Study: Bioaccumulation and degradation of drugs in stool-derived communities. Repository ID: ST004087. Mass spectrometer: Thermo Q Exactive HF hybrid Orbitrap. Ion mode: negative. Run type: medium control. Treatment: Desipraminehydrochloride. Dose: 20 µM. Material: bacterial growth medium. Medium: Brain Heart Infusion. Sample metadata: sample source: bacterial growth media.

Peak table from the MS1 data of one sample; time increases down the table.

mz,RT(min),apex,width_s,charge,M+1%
243.099,1.37,1.1e6,11,-,-
307.012,1.37,2.7e5,4,-,-
247.076,1.37,1.3e5,9,-,-
337.004,1.37,1.3e5,3,-,-
115.920,1.37,1.2e6,28,-,-
219.077,1.37,7.6e5,8,-,-
453.200,1.37,6.9e5,5,1,25
82.953,1.37,6.6e5,4,-,-
475.183,1.37,5.6e5,4,1,24
202.018,1.37,3.8e5,8,-,-
325.013,1.37,3.6e5,6,-,-
489.199,1.37,2.9e5,7,1,31
356.147,1.37,2.8e5,5,-,-
269.114,1.37,2.4e5,34,-,-
432.163,1.37,2.3e5,8,-,-
273.071,1.37,2.2e5,7,-,-
283.104,1.37,1.5e5,4,-,-
281.998,1.37,1.4e5,5,-,-
283.996,1.37,1.3e5,13,-,-
271.094,1.37,1.3e5,3,-,-
339.002,1.37,1.3e5,3,-,-
451.184,1.38,1.1e6,4,1,22
385.173,1.38,4.4e5,4,-,-
477.199,1.38,4.0e5,10,1,28
156.101,1.38,3.7e5,2,-,-
487.184,1.38,3.7e5,5,1,34
285.065,1.38,2.7e5,9,-,-
511.183,1.38,2.3e5,3,-,-
395.146,1.38,1.6e5,7,-,-
425.241,1.39,1.0e6,10,1,29
144.923,1.39,7.0e5,32,-,-
387.189,1.39,3.1e5,5,-,-
61.987,1.39,6.6e5,14,-,-
113.035,1.39,5.5e5,9,-,-
293.136,1.39,5.2e5,5,-,-
436.184,1.39,3.3e5,5,-,-
167.001,1.39,3.2e5,8,-,-
181.098,1.39,3.2e5,5,-,-
359.146,1.39,3.0e5,5,-,-
430.147,1.39,2.9e5,5,-,-
165.066,1.39,2.7e5,5,-,-
227.093,1.39,2.5e5,6,-,-
406.162,1.39,2.2e5,5,-,-
383.145,1.39,1.9e5,7,-,-
384.178,1.39,1.8e5,7,-,-
287.994,1.39,1.7e5,12,-,-
116.920,1.39,1.5e5,29,-,-
409.173,1.39,1.5e5,5,-,-
190.050,1.39,1.5e5,16,-,-
240.028,1.40,3.3e5,8,-,-
262.039,1.40,3.0e5,8,-,-
338.109,1.40,2.9e5,6,-,-
388.188,1.40,2.7e5,7,1,29
316.151,1.40,2.5e5,5,-,-
293.076,1.40,2.4e5,5,-,-
438.200,1.40,1.6e5,8,-,-
361.125,1.40,1.6e5,6,-,-
382.162,1.41,6.6e5,5,1,17
114.019,1.41,4.1e5,8,-,-
270.098,1.41,3.9e5,4,-,-
257.078,1.41,2.4e5,7,-,-
421.173,1.41,1.8e5,5,-,-
336.130,1.41,1.6e5,9,-,-
158.050,1.41,1.5e5,13,-,-
126.066,1.41,1.4e5,7,-,-
314.115,1.41,1.2e6,6,1,29
391.136,1.41,1.5e5,6,-,-
182.996,1.42,5.3e5,11,-,-
133.056,1.42,3.6e5,4,-,-
96.008,1.42,2.2e5,7,-,-
412.228,1.42,1.5e5,7,-,-
275.095,1.42,1.4e5,7,-,-
301.997,1.42,1.3e5,5,-,-
100.933,1.43,1.0e6,10,-,-
222.974,1.43,4.7e5,13,-,-
267.109,1.43,3.8e5,10,-,-
216.051,1.43,3.2e5,6,-,-
215.973,1.43,2.7e5,13,-,-
306.119,1.43,1.5e5,15,-,-
270.059,1.43,1.4e5,5,-,-
293.055,1.43,1.3e5,5,-,-
133.023,1.44,1.1e6,8,-,-
159.046,1.44,5.5e5,13,-,-
313.141,1.44,4.1e5,5,-,-
290.125,1.44,2.7e5,5,-,-
332.021,1.44,2.3e5,10,-,-
274.130,1.44,1.9e5,8,-,-
303.083,1.44,1.8e5,7,-,-
232.975,1.44,1.8e5,13,-,-
263.071,1.44,1.1e6,16,-,-
201.088,1.44,5.6e5,8,-,-
367.162,1.44,3.4e5,6,1,25
176.082,1.44,2.6e5,9,-,-
203.082,1.44,2.2e5,8,-,-
182.057,1.44,2.0e5,5,-,-
157.061,1.44,1.9e5,7,-,-
198.077,1.44,1.8e5,15,-,-
408.144,1.44,1.4e5,4,-,-
411.225,1.45,6.3e5,8,-,-
202.072,1.45,2.6e5,11,-,-
162.048,1.45,2.2e5,12,-,-
213.088,1.45,2.0e5,13,-,-
246.065,1.45,1.9e5,8,-,-
248.078,1.45,1.7e5,7,-,-
373.162,1.45,1.5e5,3,-,-
125.046,1.46,9.5e5,7,-,-
61.987,1.46,5.7e5,5,-,-
199.061,1.46,2.5e5,13,-,-
298.104,1.46,1.8e5,5,-,-
255.099,1.46,1.4e5,8,-,-
216.087,1.46,1.5e6,5,1,11
246.088,1.46,5.2e5,6,1,17
369.130,1.46,3.4e5,4,-,-
339.123,1.46,1.6e5,4,-,-
181.061,1.46,1.3e5,10,-,-
133.076,1.47,7.3e5,4,-,-
133.020,1.47,7.0e5,4,-,-
133.058,1.47,2.9e5,6,-,-
168.102,1.47,1.6e5,8,-,-
311.169,1.47,1.6e5,15,-,-
410.160,1.47,1.3e5,4,-,-
346.115,1.48,4.8e5,5,1,15
152.035,1.48,2.7e5,6,-,-
218.026,1.48,2.0e5,8,-,-
250.030,1.48,1.7e5,5,-,-
248.033,1.48,5.5e5,5,-,-
133.046,1.48,4.3e5,6,-,-
256.838,1.48,2.0e5,14,-,-
185.064,1.48,1.6e5,9,-,-
248.023,1.50,4.4e5,7,-,-
258.062,1.50,4.3e5,5,-,-
326.050,1.50,4.1e5,5,-,-
310.120,1.50,3.9e5,8,1,26
300.073,1.50,2.8e5,4,-,-
247.044,1.50,2.6e5,17,-,-
333.083,1.50,2.5e5,8,-,-
398.194,1.50,2.4e5,6,-,-
245.045,1.50,1.9e5,8,-,-
229.058,1.50,1.8e5,6,-,-
138.019,1.50,1.4e5,39,-,-
137.035,1.50,1.3e5,10,-,-
426.189,1.50,1.3e5,6,-,-
454.184,1.50,5.5e5,5,-,-
183.041,1.50,1.3e5,10,-,-
316.107,1.51,4.4e5,8,-,-
200.056,1.51,3.4e5,6,-,-
252.948,1.51,2.5e5,29,-,-
196.072,1.52,5.2e5,7,-,-
179.034,1.52,2.1e5,10,-,-
270.066,1.53,4.4e5,6,-,-
214.108,1.53,2.7e5,10,-,-
430.220,1.53,1.6e5,8,-,-
425.180,1.53,1.4e5,7,-,-
296.042,1.53,1.4e5,8,-,-
232.939,1.53,1.6e5,11,-,-
342.027,1.53,1.3e5,6,-,-
376.181,1.54,3.1e5,7,-,-
112.963,1.54,2.9e5,10,-,-
235.926,1.54,2.6e5,25,-,-
155.046,1.54,2.2e5,6,-,-
264.088,1.54,1.8e5,7,-,-
229.037,1.54,1.7e5,7,-,-
189.033,1.55,9.9e5,6,-,-
133.077,1.55,5.5e5,3,-,-
241.186,1.55,4.5e5,3,-,-
224.104,1.55,1.9e5,8,-,-
230.050,1.55,1.5e5,7,-,-
424.176,1.55,7.7e5,6,-,-
184.043,1.55,2.6e5,6,-,-
291.200,1.55,2.0e5,9,-,-
362.092,1.55,1.5e5,7,-,-
381.116,1.55,1.4e5,6,-,-
302.092,1.57,4.2e5,3,-,-
172.061,1.58,1.2e6,9,1,10
321.109,1.58,3.4e5,6,-,-
470.160,1.58,3.0e5,5,-,-
128.996,1.58,2.4e5,14,-,-
277.184,1.58,2.4e5,7,-,-
431.161,1.58,1.6e5,6,-,-
357.080,1.58,1.5e5,7,-,-
333.018,1.58,1.4e5,24,-,-
177.022,1.58,8.6e5,8,-,-
239.077,1.58,8.6e5,3,-,-
215.103,1.58,7.6e5,10,-,-
129.019,1.58,7.5e5,8,-,-
236.056,1.58,6.2e5,7,-,-
362.149,1.58,4.3e5,8,-,-
414.188,1.58,4.2e5,5,-,-
128.071,1.58,4.0e5,8,-,-
253.093,1.58,2.8e5,5,-,-
446.215,1.58,2.7e5,5,-,-
261.079,1.58,2.7e5,5,-,-
165.019,1.58,2.5e5,7,-,-
500.225,1.58,2.3e5,7,-,-
410.134,1.58,2.1e5,5,-,-
364.146,1.58,1.9e5,5,-,-
278.099,1.58,1.7e5,10,-,-
348.076,1.58,1.7e5,4,-,-
155.011,1.58,1.6e5,3,-,-
271.021,1.58,1.5e5,13,-,-
